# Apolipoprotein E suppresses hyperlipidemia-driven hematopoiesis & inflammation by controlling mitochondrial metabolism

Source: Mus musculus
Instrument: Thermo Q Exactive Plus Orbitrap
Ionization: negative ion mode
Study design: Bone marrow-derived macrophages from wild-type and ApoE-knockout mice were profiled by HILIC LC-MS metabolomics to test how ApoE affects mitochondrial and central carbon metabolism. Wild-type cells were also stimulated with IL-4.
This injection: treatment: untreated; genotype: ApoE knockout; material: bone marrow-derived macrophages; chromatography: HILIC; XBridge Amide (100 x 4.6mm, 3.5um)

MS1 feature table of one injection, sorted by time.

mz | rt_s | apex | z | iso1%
565.0493 | 769 | 6.2e5 | 1 | 15
587.0307 | 769 | 1.4e5 | - | -
158.9948 | 769 | 5.1e4 | - | -
141.0315 | 769 | 4.9e4 | - | -
209.0093 | 770 | 1.8e5 | - | -
236.0305 | 770 | 1.1e5 | - | -
135.0202 | 770 | 8.4e4 | - | -
134.9502 | 772 | 1.1e5 | - | -
289.0677 | 772 | 9.9e4 | - | -
329.0305 | 772 | 7.3e4 | - | -
313.0521 | 772 | 3.3e4 | - | -
132.9531 | 774 | 2.9e5 | - | -
322.0449 | 774 | 1.3e5 | - | -
141.3651 | 774 | 6.9e4 | - | -
60.0198 | 774 | 5.1e4 | - | -
158.9114 | 775 | 1.0e5 | - | -
124.9994 | 775 | 8.3e4 | - | -
192.9675 | 775 | 5.9e4 | - | -
295.0257 | 775 | 5.2e4 | - | -
141.0115 | 777 | 3.5e5 | - | -
293.0286 | 777 | 1.5e5 | - | -
178.9729 | 777 | 1.1e5 | - | -
154.9950 | 777 | 7.4e4 | - | -
176.9493 | 777 | 6.6e4 | - | -
278.0105 | 777 | 5.2e4 | - | -
387.0263 | 777 | 5.2e4 | - | -
219.0455 | 777 | 4.3e4 | - | -
69.0095 | 779 | 5.8e5 | - | -
125.9002 | 779 | 1.5e5 | - | -
119.9470 | 779 | 1.1e5 | - | -
140.9566 | 779 | 9.5e4 | - | -
239.0165 | 779 | 9.1e4 | - | -
190.9704 | 779 | 8.0e4 | - | -
268.9477 | 779 | 3.3e4 | - | -
381.0094 | 779 | 3.3e4 | - | -
158.9949 | 782 | 4.7e4 | - | -
121.9441 | 782 | 3.8e4 | - | -
233.0304 | 784 | 3.3e4 | - | -
131.0351 | 786 | 7.4e5 | 1 | 4
140.0051 | 786 | 6.0e4 | - | -
629.1382 | 786 | 5.2e4 | - | -
362.0509 | 786 | 4.5e4 | - | -
175.0249 | 788 | 4.3e5 | - | -
161.0093 | 788 | 3.0e5 | - | -
141.0626 | 788 | 1.3e5 | - | -
304.0181 | 788 | 1.1e5 | - | -
197.9705 | 788 | 1.1e5 | - | -
395.0885 | 788 | 4.1e4 | - | -
222.0149 | 789 | 9.6e5 | - | -
78.9593 | 789 | 9.3e5 | - | -
426.0227 | 789 | 4.2e5 | - | -
217.9892 | 789 | 2.9e5 | - | -
281.0310 | 789 | 2.0e5 | - | -
303.0131 | 789 | 1.0e5 | - | -
588.0764 | 789 | 7.8e4 | - | -
448.0043 | 789 | 6.0e4 | - | -
318.9871 | 789 | 3.6e4 | - | -
187.0250 | 789 | 3.3e4 | - | -
140.0194 | 791 | 4.6e4 | - | -
298.0009 | 791 | 3.5e4 | - | -
140.0062 | 793 | 1.1e5 | - | -
141.0361 | 793 | 7.7e4 | - | -
190.0358 | 793 | 7.6e4 | - | -
166.9754 | 793 | 4.0e4 | - | -
199.9676 | 793 | 3.7e4 | - | -
140.0725 | 793 | 3.5e4 | - | -
141.0116 | 795 | 3.3e5 | - | -
237.9889 | 795 | 2.4e5 | - | -
125.9003 | 795 | 1.5e5 | - | -
142.0163 | 795 | 9.7e4 | - | -
140.0069 | 795 | 8.2e4 | - | -
427.0263 | 795 | 6.0e4 | - | -
259.0224 | 795 | 5.8e4 | - | -
249.0617 | 795 | 4.5e4 | - | -
175.9887 | 795 | 4.4e4 | - | -
139.9679 | 795 | 4.1e4 | - | -
139.9512 | 795 | 3.4e4 | - | -
205.0354 | 796 | 6.2e5 | 1 | 9
161.0456 | 796 | 5.4e5 | 1 | 4
126.9051 | 796 | 3.4e5 | - | -
143.0348 | 796 | 1.4e5 | - | -
103.0037 | 796 | 1.1e5 | - | -
319.9923 | 796 | 5.2e4 | - | -
242.0253 | 796 | 4.8e4 | - | -
275.0884 | 796 | 4.5e4 | - | -
181.0424 | 796 | 3.7e4 | - | -
69.0095 | 798 | 5.5e5 | - | -
140.0075 | 798 | 7.8e4 | - | -
119.0391 | 798 | 7.6e4 | - | -
295.9666 | 798 | 4.2e4 | - | -
99.0451 | 798 | 4.1e4 | - | -
141.0789 | 800 | 9.2e4 | - | -
141.0076 | 800 | 7.6e4 | - | -
146.9659 | 801 | 4.6e4 | - | -
98.9668 | 803 | 4.7e5 | - | -
141.0116 | 805 | 3.0e5 | - | -
196.0129 | 805 | 3.6e4 | - | -
140.9984 | 807 | 6.3e4 | - | -
319.0441 | 807 | 3.2e4 | - | -
261.0728 | 808 | 1.3e5 | - | -
